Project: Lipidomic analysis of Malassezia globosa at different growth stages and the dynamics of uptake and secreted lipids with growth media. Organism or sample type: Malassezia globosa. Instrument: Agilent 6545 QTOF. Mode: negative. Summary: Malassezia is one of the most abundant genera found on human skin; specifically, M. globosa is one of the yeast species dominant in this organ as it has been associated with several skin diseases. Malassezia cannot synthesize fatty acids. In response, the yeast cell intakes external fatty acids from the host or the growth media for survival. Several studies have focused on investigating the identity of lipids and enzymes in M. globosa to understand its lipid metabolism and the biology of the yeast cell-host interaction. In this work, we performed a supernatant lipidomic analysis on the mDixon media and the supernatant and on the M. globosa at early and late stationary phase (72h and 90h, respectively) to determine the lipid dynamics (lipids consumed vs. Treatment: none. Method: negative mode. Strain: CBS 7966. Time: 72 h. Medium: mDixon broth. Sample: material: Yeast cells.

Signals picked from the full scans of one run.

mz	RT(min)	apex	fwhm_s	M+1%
203.016	8.03	4.3e3	64	-
232.013	8.04	2.0e3	8	-
233.009	8.09	2.1e3	23	-
130.017	8.14	5.0e3	64	-
202.019	8.18	4.7e3	64	-
204.018	8.18	4.3e3	65	-
123.902	8.21	2.0e3	33	-
174.007	8.22	3.1e3	8	-
129.021	8.25	2.4e3	4	-
175.003	8.33	3.1e3	26	20
187.004	8.35	2.5e3	4	-
982.990	8.38	3.0e3	39	-
132.867	8.43	3.0e3	27	-
159.009	8.45	1.3e4	65	-
311.170	8.47	2.3e3	2	-
486.314	8.48	2.9e3	17	-
134.865	8.49	3.4e3	7	-
146.012	8.49	2.0e3	2	-
133.009	8.58	2.3e3	4	-
130.996	8.61	5.9e3	64	-
515.323	8.62	2.3e3	30	-
487.310	8.63	6.2e3	64	-
486.293	8.65	2.0e3	7	-
459.328	8.66	3.0e3	5	-
313.079	8.67	3.9e3	4	-
165.041	8.67	8.1e3	4	19
465.343	8.67	3.6e3	3	-
223.029	8.67	2.7e3	4	-
283.266	8.68	1.2e5	4	20
745.613	8.68	6.4e3	4	45
339.201	8.68	3.2e3	4	22
442.286	8.68	2.8e3	5	-
325.186	8.68	5.1e3	3	24
443.283	8.68	3.6e3	6	47
311.170	8.68	3.5e3	4	24
293.179	8.68	3.2e3	3	26
479.359	8.69	5.6e3	4	35
417.323	8.69	3.2e3	4	32
567.538	8.69	2.7e3	3	30
239.060	8.69	3.4e3	4	-
174.007	8.74	2.1e3	7	-
982.990	8.77	2.7e3	6	-
175.004	8.81	3.0e3	7	16
514.326	8.83	3.0e3	4	-
165.041	8.86	3.0e3	4	-
417.324	8.86	2.2e3	6	44
968.005	8.86	3.6e3	113	18
293.179	8.87	2.0e3	6	-
479.359	8.87	3.8e3	3	-
239.060	8.88	2.2e3	5	-
223.028	8.88	2.1e3	4	-
170.833	9.07	2.1e3	9	-
134.865	9.14	3.1e3	12	-
233.009	9.17	2.9e3	8	-
132.867	9.35	3.3e3	8	-
133.010	9.42	2.1e3	7	-
175.021	9.52	2.0e3	2	-
1033.988	9.55	9.0e4	113	-
1033.988	9.79	8.2e4	108	-
202.019	10.02	4.7e3	308	-
311.169	10.09	2.0e3	7	-
645.512	10.11	2.3e3	5	-
671.528	10.33	2.9e3	4	45
147.009	10.53	2.7e3	4	-
857.190	10.54	2.3e3	9	67
311.170	10.78	1.9e3	7	-
982.990	11.30	3.5e3	109	-
175.021	11.51	2.1e3	6	-
132.013	11.62	2.1e3	3	-
653.517	11.71	2.2e3	5	62
729.618	11.84	8.2e3	8	51
931.210	11.87	2.8e3	6	-
709.649	11.88	2.0e3	7	-
932.210	11.89	2.1e3	5	80
885.221	11.93	2.1e3	5	-
579.501	12.00	2.2e3	5	-
190.020	12.14	2.0e3	4	-
1033.988	12.22	7.9e4	101	-
579.502	12.34	3.4e3	4	33
113.003	12.46	2.4e3	2	-
675.523	12.60	1.9e3	5	54
629.517	12.75	1.4e4	5	56
201.023	12.79	2.5e3	11	-
134.865	12.80	2.3e3	3	-
311.169	12.85	2.2e3	12	-
655.533	12.91	9.2e3	5	55
205.014	12.94	5.4e3	66	-
1175.781	13.05	1.0e4	5	76
103.002	13.17	2.1e3	6	-
1005.227	13.24	2.6e3	5	72
249.021	13.32	2.4e3	13	-
246.027	13.51	2.1e3	2	-
146.012	13.61	2.1e3	2	-
1033.988	13.63	7.8e4	114	-
1027.869	13.87	7.2e3	5	71
133.010	13.92	2.5e3	4	-
175.021	14.12	2.1e3	2	-
607.460	14.17	2.7e3	7	-
311.170	14.17	2.2e3	3	-
132.013	14.22	2.1e3	6	-
191.016	14.22	1.9e3	5	-
232.013	14.27	2.1e3	2	-
134.865	14.36	2.0e3	6	-
115.921	14.44	2.6e3	8	-
1079.247	14.53	2.1e3	5	98
115.921	14.55	2.6e3	5	-
187.004	14.67	2.8e3	7	-
143.901	14.77	2.6e3	5	-
248.025	15.11	1.9e3	16	-
158.012	15.13	1.1e4	530	-
293.179	15.13	2.2e3	11	-
339.201	15.14	2.8e3	11	-
113.003	15.14	2.1e3	11	-
156.014	15.14	2.0e3	8	-
232.013	15.15	2.1e3	5	-
130.017	15.15	6.8e3	76	-
131.014	15.16	9.1e3	186	-
745.612	15.16	2.4e3	7	-
417.324	15.17	2.1e3	9	-
249.021	15.17	1.9e3	12	-
325.186	15.18	3.7e3	12	-
129.021	15.18	2.4e3	16	-
186.007	15.18	2.0e3	26	-
130.000	15.19	6.5e3	117	-
204.018	15.19	4.8e3	25	-
311.170	15.19	2.5e3	10	-
159.009	15.20	1.4e4	528	-
203.016	15.29	5.2e3	414	-
174.007	15.35	3.5e3	43	-
157.015	15.47	4.0e3	51	-
201.022	15.51	2.3e3	4	-
982.990	15.51	2.6e3	73	-
239.060	15.67	2.4e3	4	-
657.395	15.85	2.0e3	5	-
191.015	15.89	2.5e3	2	-
175.003	16.09	4.1e3	43	-
113.003	16.16	2.3e3	2	-
187.004	16.17	2.3e3	11	-
146.012	16.43	2.6e3	5	-
746.616	16.48	1.9e3	11	-
339.201	16.50	2.9e3	18	29
515.323	16.51	7.3e3	168	-
451.293	16.51	2.2e3	9	-
529.465	16.52	5.8e3	6	42
147.009	16.57	2.4e3	5	-
968.005	16.62	3.4e3	136	-
727.502	16.65	3.0e3	5	50
657.515	16.66	2.3e3	5	37
165.041	16.68	1.9e3	5	-
223.028	16.68	1.9e3	3	-
239.060	16.68	2.1e3	6	24
132.013	16.78	2.0e3	17	-
146.012	16.80	2.4e3	3	-
531.318	16.95	3.1e3	138	-
104.997	16.99	2.3e3	6	-
248.971	17.00	2.1e3	15	-
129.021	17.11	2.0e3	19	-
713.623	17.15	3.5e3	6	-
530.321	17.15	2.7e3	50	-
514.326	17.17	5.2e3	162	-
133.010	17.18	3.2e3	16	-
130.996	17.22	9.8e3	270	-
473.312	17.23	2.4e3	4	-
112.986	17.26	6.2e3	55	-
982.990	17.52	2.0e3	18	-
165.041	17.60	2.7e3	5	-
223.029	17.61	2.1e3	7	-
218.928	17.61	1.9e3	5	-
429.304	17.65	1.9e3	19	-
103.002	17.70	3.2e3	4	-
233.009	17.75	2.3e3	3	-
202.001	17.78	2.2e3	2	-
146.012	18.04	2.0e3	4	-
133.009	18.08	2.1e3	13	-
174.007	18.12	3.0e3	18	-
754.536	18.13	2.8e3	6	-
755.533	18.14	4.8e3	6	54
685.546	18.14	3.4e3	7	45
133.009	18.21	2.4e3	6	-
1011.874	18.26	2.6e3	7	91
175.003	18.27	3.2e3	39	-
143.901	18.29	2.9e3	18	-
460.315	18.32	2.1e3	28	-
489.314	18.37	3.9e3	198	-
488.313	18.43	1.3e4	248	-
223.029	18.45	2.2e3	6	-
239.060	18.46	3.4e3	5	-
165.041	18.46	3.0e3	4	-
516.324	18.48	3.2e3	51	-
104.997	18.52	2.3e3	17	-
968.005	18.56	3.2e3	78	-
218.929	18.58	2.0e3	4	-
461.311	18.60	3.6e3	50	-
187.004	18.76	2.2e3	8	-
186.007	18.81	2.2e3	5	-
1011.874	18.92	3.6e3	7	83
239.060	19.23	3.4e3	5	-
165.041	19.26	3.1e3	4	-
223.029	19.26	2.3e3	6	-
133.009	19.28	2.1e3	3	-
